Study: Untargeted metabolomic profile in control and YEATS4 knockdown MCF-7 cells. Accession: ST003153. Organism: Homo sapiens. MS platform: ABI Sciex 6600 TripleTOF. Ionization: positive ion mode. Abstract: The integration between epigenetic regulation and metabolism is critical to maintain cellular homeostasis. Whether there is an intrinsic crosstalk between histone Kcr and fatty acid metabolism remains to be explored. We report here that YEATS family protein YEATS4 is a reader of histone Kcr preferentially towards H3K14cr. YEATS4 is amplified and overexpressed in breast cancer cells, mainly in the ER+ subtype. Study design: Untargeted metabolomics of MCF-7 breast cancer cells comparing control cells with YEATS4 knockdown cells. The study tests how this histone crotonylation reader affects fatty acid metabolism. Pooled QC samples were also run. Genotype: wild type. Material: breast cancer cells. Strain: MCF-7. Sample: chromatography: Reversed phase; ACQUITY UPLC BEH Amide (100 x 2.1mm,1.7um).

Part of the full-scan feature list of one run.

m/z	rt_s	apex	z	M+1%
217.483	260	8.6e3	-	-
315.185	260	5.3e3	-	-
205.093	260	3.1e3	-	-
256.102	260	1.7e3	-	-
474.116	260	1.5e3	-	-
144.106	261	1.0e4	-	-
300.140	261	4.0e3	-	-
401.105	261	2.4e3	-	-
255.987	261	1.5e3	-	-
262.991	261	1.5e3	-	-
268.036	261	1.5e3	-	-
371.066	261	1.5e3	-	-
229.039	262	1.2e4	-	-
346.007	262	1.1e4	-	-
353.099	262	8.8e3	1	27
270.018	262	7.7e3	-	-
417.083	262	6.3e3	1	21
321.089	262	4.7e3	-	-
359.052	262	4.5e3	-	-
303.994	262	3.5e3	-	-
206.023	262	3.3e3	-	-
274.985	262	2.6e3	-	-
508.112	262	2.4e3	-	-
201.166	262	2.3e3	-	-
522.146	262	2.3e3	-	-
375.076	262	2.1e3	-	-
192.004	262	2.1e3	-	-
393.028	262	1.5e3	-	-
452.190	262	1.3e3	-	-
392.106	262	1.3e3	-	-
428.015	262	1.3e3	-	-
542.097	262	1.3e3	-	-
288.016	262	1.3e3	-	-
842.187	262	1.3e3	-	-
232.057	262	1.0e4	-	-
102.058	262	6.8e3	-	-
524.074	262	6.6e3	1	20
506.116	262	5.9e3	-	-
359.056	262	5.3e3	-	-
244.584	262	4.1e3	-	-
435.042	262	3.9e3	-	-
356.042	262	3.6e3	-	-
253.560	262	3.4e3	-	-
347.066	262	3.1e3	-	-
540.100	262	2.6e3	-	-
451.070	262	1.7e3	-	-
254.042	262	1.5e3	-	-
179.034	262	1.5e3	-	-
468.171	262	1.5e3	-	-
504.006	262	1.4e3	-	-
232.163	263	4.5e3	-	-
330.029	263	4.1e3	-	-
148.046	263	4.1e3	-	-
341.094	263	3.9e3	-	-
99.981	263	3.3e3	-	-
98.074	263	2.2e3	-	-
419.064	263	2.1e3	-	-
234.056	263	1.9e3	-	-
246.056	263	1.6e3	-	-
61.012	263	1.5e3	-	-
143.060	263	1.4e3	-	-
402.109	263	1.3e3	-	-
244.086	263	2.7e3	-	-
175.125	263	2.1e3	-	-
167.095	264	4.1e3	-	-
532.313	264	2.1e3	1	32
175.123	264	2.1e3	-	-
111.007	264	1.7e3	-	-
567.299	264	1.5e3	-	-
274.149	265	2.6e3	-	-
83.000	266	4.1e3	-	-
87.102	266	3.4e3	-	-
282.131	266	2.9e3	1	29
189.130	266	2.3e3	-	-
249.053	266	1.3e3	-	-
240.996	266	9.7e3	1	22
159.002	266	8.0e3	-	-
414.971	266	5.6e3	-	-
122.084	266	2.5e3	-	-
260.967	266	2.3e3	-	-
362.036	266	2.2e3	-	-
486.046	266	2.2e3	1	19
302.157	266	1.3e3	-	-
330.072	267	1.3e4	-	-
141.044	267	2.4e3	-	-
202.051	267	2.1e3	-	-
146.085	268	4.5e3	-	-
246.143	268	3.4e3	-	-
410.057	268	2.4e3	-	-
398.991	268	2.2e3	1	30
323.003	268	1.7e3	1	25
157.022	269	6.4e3	-	-
338.980	269	5.7e3	-	-
180.985	269	3.7e3	-	-
162.081	269	2.6e3	-	-
198.983	269	2.4e3	-	-
336.123	269	1.9e3	-	-
180.083	269	6.5e3	-	-
138.070	269	5.8e3	-	-
139.054	269	3.4e3	-	-
